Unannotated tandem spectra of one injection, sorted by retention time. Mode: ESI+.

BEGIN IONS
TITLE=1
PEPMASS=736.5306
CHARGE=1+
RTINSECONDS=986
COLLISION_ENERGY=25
310.874 7
322.293 7
362.307 7
366.350 8
600.919 6
736.532 100
END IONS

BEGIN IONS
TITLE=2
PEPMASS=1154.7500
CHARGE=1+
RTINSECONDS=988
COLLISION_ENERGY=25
103.023 35
111.891 42
136.922 40
240.192 49
255.885 45
342.679 47
346.745 44
545.112 44
745.272 60
770.897 45
897.501 48
950.092 53
1106.634 55
1129.902 100
1146.547 58
END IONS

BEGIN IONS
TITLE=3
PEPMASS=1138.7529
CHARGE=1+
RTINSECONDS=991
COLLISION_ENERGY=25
166.027 27
205.193 26
252.148 32
363.944 32
384.167 28
451.860 30
529.133 27
563.226 100
589.541 29
619.279 61
648.719 24
675.349 54
729.290 54
731.411 83
752.599 37
785.357 49
865.565 34
947.466 29
1129.920 60
END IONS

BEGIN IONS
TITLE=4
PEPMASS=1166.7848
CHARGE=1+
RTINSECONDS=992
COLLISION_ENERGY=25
120.107 47
207.774 43
280.844 45
301.868 49
321.939 41
690.235 60
713.045 58
761.754 43
876.187 43
1116.150 46
1129.888 100
1166.797 84
END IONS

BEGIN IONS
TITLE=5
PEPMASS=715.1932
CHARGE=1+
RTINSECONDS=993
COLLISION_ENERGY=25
121.028 70
187.205 12
251.197 11
267.770 11
282.854 10
370.698 14
610.334 14
674.677 12
697.185 100
705.911 12
END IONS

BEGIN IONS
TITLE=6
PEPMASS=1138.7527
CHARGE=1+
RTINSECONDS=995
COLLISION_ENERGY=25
172.868 23
193.169 29
195.206 21
250.037 20
329.690 23
331.158 22
550.141 25
563.229 95
564.226 24
619.287 72
675.348 80
729.286 64
731.412 100
732.417 49
734.990 22
785.349 34
787.461 38
990.923 24
1129.894 28
END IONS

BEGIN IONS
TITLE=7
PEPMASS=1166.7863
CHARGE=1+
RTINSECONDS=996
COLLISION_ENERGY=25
128.158 41
229.045 45
259.793 47
497.858 48
507.116 43
508.847 42
513.025 37
609.464 42
986.889 44
1106.684 59
1129.925 100
END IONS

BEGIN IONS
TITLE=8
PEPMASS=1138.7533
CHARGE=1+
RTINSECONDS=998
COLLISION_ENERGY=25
139.013 35
183.940 37
232.253 34
241.855 32
267.716 39
293.034 30
315.812 33
388.003 37
396.885 38
423.400 37
452.529 37
482.843 36
563.225 87
675.356 71
731.411 100
988.858 45
1081.713 40
END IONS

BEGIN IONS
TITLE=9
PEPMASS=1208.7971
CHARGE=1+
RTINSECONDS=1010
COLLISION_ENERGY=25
119.028 32
134.920 41
197.915 35
201.092 42
257.154 100
424.389 48
440.358 34
451.518 36
559.866 37
738.816 35
890.260 53
1106.560 48
1167.622 41
1189.142 36
END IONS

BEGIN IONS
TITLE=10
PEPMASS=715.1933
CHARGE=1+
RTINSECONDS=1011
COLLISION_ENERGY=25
101.878 11
121.028 100
121.874 13
168.880 15
200.199 13
220.905 12
228.896 13
234.175 12
365.344 15
447.320 13
474.343 13
599.510 20
626.617 15
697.184 90
END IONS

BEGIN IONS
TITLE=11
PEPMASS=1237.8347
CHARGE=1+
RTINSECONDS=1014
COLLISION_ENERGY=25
244.901 20
259.168 100
339.995 21
342.736 21
354.805 19
394.950 19
414.723 21
451.119 24
554.387 23
608.605 21
707.948 21
1122.370 24
1129.901 40
1131.425 21
1146.549 31
END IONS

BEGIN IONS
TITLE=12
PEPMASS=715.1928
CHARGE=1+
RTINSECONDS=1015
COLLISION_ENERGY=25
121.028 69
150.185 10
181.892 12
188.008 14
218.073 14
286.911 13
304.963 14
310.821 15
451.866 11
517.758 11
566.495 11
697.187 100
END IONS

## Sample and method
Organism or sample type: Hevea guianensis
Acquired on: Thermo LTQ XL
Run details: material: latex; method: positive mode, reversed phase C18; chromatography: Reversed phase; CERI L-column3 C18 Metal-Free column (100 x 2mm, 2µm)
Study: Comprehensive lipidomic analysis of six Hevea species and varieties related to latex biosynthesis
